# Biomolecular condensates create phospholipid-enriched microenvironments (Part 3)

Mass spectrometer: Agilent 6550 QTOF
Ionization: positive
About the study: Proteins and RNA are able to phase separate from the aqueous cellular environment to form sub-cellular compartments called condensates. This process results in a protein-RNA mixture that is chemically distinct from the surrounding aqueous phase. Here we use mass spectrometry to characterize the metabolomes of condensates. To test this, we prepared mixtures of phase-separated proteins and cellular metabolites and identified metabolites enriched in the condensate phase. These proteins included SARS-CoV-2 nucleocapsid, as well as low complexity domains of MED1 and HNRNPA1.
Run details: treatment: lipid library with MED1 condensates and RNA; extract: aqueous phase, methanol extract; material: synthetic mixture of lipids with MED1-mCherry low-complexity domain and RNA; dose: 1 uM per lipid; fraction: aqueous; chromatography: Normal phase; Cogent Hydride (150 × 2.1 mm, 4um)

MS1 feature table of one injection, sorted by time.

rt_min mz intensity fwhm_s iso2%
2.47 483.380 1.1e4 12 -
2.47 280.262 1.1e4 8 -
2.47 329.271 1.0e4 5 -
2.47 357.298 9.2e3 7 -
2.47 298.248 8.6e3 12 -
2.47 354.338 7.8e3 5 -
2.47 328.319 7.7e3 4 -
2.47 218.190 7.5e3 6 -
2.47 223.122 7.2e3 13 -
2.49 271.060 3.1e4 6 -
2.49 276.232 3.0e4 7 -
2.49 270.278 2.6e4 5 -
2.49 168.999 2.5e4 8 -
2.49 816.641 2.4e4 19 -
2.49 250.216 2.1e4 8 -
2.49 222.185 1.9e4 6 -
2.49 282.279 1.5e4 7 -
2.49 224.129 1.4e4 21 -
2.49 530.224 1.3e4 11 -
2.49 298.276 1.2e4 7 -
2.49 191.106 1.1e4 11 -
2.49 252.239 1.1e4 37 -
2.49 330.267 1.0e4 9 -
2.49 256.201 1.0e4 6 -
2.49 289.253 9.5e3 5 -
2.49 248.165 8.8e3 7 -
2.49 337.063 8.3e3 4 -
2.51 264.196 3.4e4 8 -
2.51 117.048 3.0e4 6 -
2.51 163.075 3.0e4 5 -
2.51 194.154 2.6e4 7 -
2.51 209.199 2.4e4 4 -
2.51 258.241 2.3e4 4 -
2.51 948.719 2.1e4 13 -
2.51 233.191 1.7e4 5 -
2.51 352.055 1.6e4 4 -
2.51 134.081 1.5e4 10 -
2.51 265.214 1.1e4 40 -
2.51 243.196 1.0e4 21 -
2.51 204.174 9.5e3 4 -
2.51 383.343 9.0e3 6 -
2.51 355.231 8.8e3 4 -
2.52 228.232 3.4e4 5 -
2.52 195.185 3.1e4 4 -
2.52 502.192 2.7e4 14 -
2.52 380.014 2.7e4 6 -
2.52 248.201 2.5e4 7 -
2.52 166.122 1.9e4 5 -
2.52 180.138 1.3e4 4 -
2.52 249.221 1.3e4 5 -
2.52 308.191 1.1e4 10 -
2.52 251.198 1.1e4 4 -
2.52 372.316 1.0e4 19 -
2.52 288.217 9.7e3 8 -
2.54 164.143 3.8e4 5 -
2.54 181.169 2.9e4 4 -
2.54 250.180 2.6e4 9 -
2.54 222.148 2.4e4 23 -
2.54 137.096 2.1e4 5 -
2.54 238.179 2.1e4 8 -
2.54 193.159 1.6e4 4 -
2.54 543.146 1.5e4 12 -
2.54 232.155 1.3e4 5 -
2.54 221.150 9.7e3 6 -
2.54 788.608 9.7e3 25 -
2.56 167.154 3.3e4 4 -
2.56 236.165 3.2e4 19 -
2.56 265.184 1.5e4 6 -
2.57 500.039 2.9e4 4 -
2.57 196.134 2.2e4 13 -
2.57 153.090 2.0e4 5 -
2.57 152.107 1.9e4 5 -
2.59 214.145 2.0e4 6 -
2.59 210.116 1.5e4 45 -
2.60 312.190 3.8e4 16 -
2.60 216.159 2.7e4 30 -
2.62 312.211 2.8e4 49 -
2.62 236.127 1.9e4 14 -
2.64 165.055 3.7e4 28 -
2.64 335.331 3.0e4 31 -
2.64 151.097 2.8e4 14 -
2.65 307.300 2.8e4 32 -
2.65 283.226 2.4e4 20 -
2.70 125.071 2.1e4 9 -
2.72 227.166 2.5e4 17 -
2.72 213.150 2.3e4 23 -
2.72 277.252 2.3e4 19 -
2.72 279.161 2.2e4 16 -
2.74 149.023 3.6e4 30 -
2.74 61.039 3.1e4 11 -
2.74 263.234 2.7e4 15 -
2.74 227.200 2.6e4 24 -
2.74 144.066 2.3e4 24 -
2.75 209.155 2.9e4 31 -
2.75 291.265 2.9e4 30 -
2.77 860.667 3.3e4 19 -
2.77 236.166 2.2e4 15 -
2.77 192.087 2.1e4 6 -
2.79 353.233 3.2e4 33 -
2.80 208.171 2.5e4 15 -
2.82 143.082 3.4e4 20 -
2.82 174.077 2.0e4 9 -
2.84 218.105 2.4e4 12 -
2.84 217.105 2.0e4 7 -
2.87 213.185 2.3e4 17 -
2.90 259.131 1.8e4 6 -
2.92 141.067 2.2e4 7 -
2.94 89.071 3.0e4 15 -
2.94 177.091 2.2e4 11 -
2.94 122.097 1.9e4 9 -
2.97 263.239 2.1e4 4 -
2.99 291.272 2.3e4 12 -
3.02 353.236 2.7e4 49 -
3.02 277.259 1.8e4 5 -
3.04 121.051 3.5e4 23 -
3.04 208.177 2.1e4 15 -
3.05 121.047 3.0e4 12 -
3.05 254.183 2.2e4 9 -
3.05 307.209 2.1e4 17 -
3.05 213.191 2.0e4 20 -
3.07 209.159 2.5e4 70 -
3.07 241.224 2.3e4 10 -
3.08 122.102 2.1e4 11 -
3.08 227.208 2.1e4 13 -
3.10 904.694 3.4e4 22 -
3.10 236.104 2.3e4 13 -
3.12 259.139 2.9e4 9 -
3.12 263.242 2.0e4 9 -
3.17 177.090 2.5e4 72 -
3.27 901.238 2.4e4 73 -
3.27 241.218 2.1e4 15 -
3.27 238.146 2.0e4 18 -
3.28 331.057 2.2e4 48 -
3.32 261.134 2.1e4 5 -
3.37 89.071 2.9e4 129 -
3.38 834.615 2.8e4 29 -
3.38 208.170 2.1e4 58 -
3.40 122.097 2.0e4 14 -
3.40 227.201 2.0e4 17 -
3.40 268.105 1.9e4 7 -
3.53 948.720 3.3e4 23 -
3.55 291.265 2.1e4 39 -
3.71 236.097 2.3e4 130 -
3.86 282.094 3.3e4 20 -
3.86 127.015 2.9e4 11 -
3.98 992.745 2.8e4 20 -
4.08 291.264 2.0e4 22 -
4.16 901.237 1.9e4 11 -
4.24 292.191 2.2e4 78 -
4.24 415.212 2.1e4 59 -
4.31 331.054 2.1e4 53 -
4.31 122.096 2.0e4 6 -
4.51 774.590 2.0e4 59 -
4.66 1036.771 2.3e4 16 -
4.72 254.175 2.0e4 16 -
4.74 291.263 1.9e4 33 -
4.76 209.157 2.1e4 45 -
4.76 177.087 2.0e4 22 -
4.90 265.140 3.4e4 17 -
4.99 331.054 2.0e4 14 -
5.00 307.202 1.9e4 11 -
5.12 774.590 1.8e4 19 -
5.27 89.070 1.9e4 8 -
5.32 549.417 2.2e4 11 -
5.35 1080.797 2.5e4 17 -
5.38 371.229 2.0e4 10 -
5.42 292.191 1.7e4 12 -
5.78 1124.824 2.9e4 11 -
5.86 190.091 1.8e4 17 -
6.18 1168.849 2.7e4 9 -
6.33 579.427 2.8e4 9 -
6.41 130.159 1.8e4 16 -
6.43 331.054 2.0e4 54 -
6.44 208.170 3.1e4 237 -
6.48 282.207 1.8e4 12 -
6.49 275.175 2.1e4 51 -
6.59 317.056 1.8e4 8 -
6.61 921.243 3.3e4 30 -
6.67 601.441 3.3e4 10 -
6.72 312.192 2.0e4 7 -
6.87 226.153 1.9e4 12 -
6.97 173.092 2.6e4 108 -
6.99 623.454 3.0e4 10 -
7.02 331.054 1.8e4 6 -
7.17 901.238 3.7e4 26 -
7.19 609.146 3.8e4 22 -
7.29 645.467 3.0e4 11 -
7.52 138.091 2.7e4 142 -
7.57 667.480 2.9e4 10 -
7.60 372.078 2.0e4 66 -
7.63 116.107 2.5e4 38 -
7.75 427.389 1.8e4 5 -
7.78 190.090 2.4e4 88 -
7.82 155.081 1.8e4 13 -
7.83 689.494 2.5e4 10 -
7.85 943.225 1.5e4 33 -
7.87 148.097 2.3e4 7 -
7.88 259.131 3.5e4 11 -
7.88 399.358 3.1e4 10 -
7.88 176.096 1.6e4 6 -
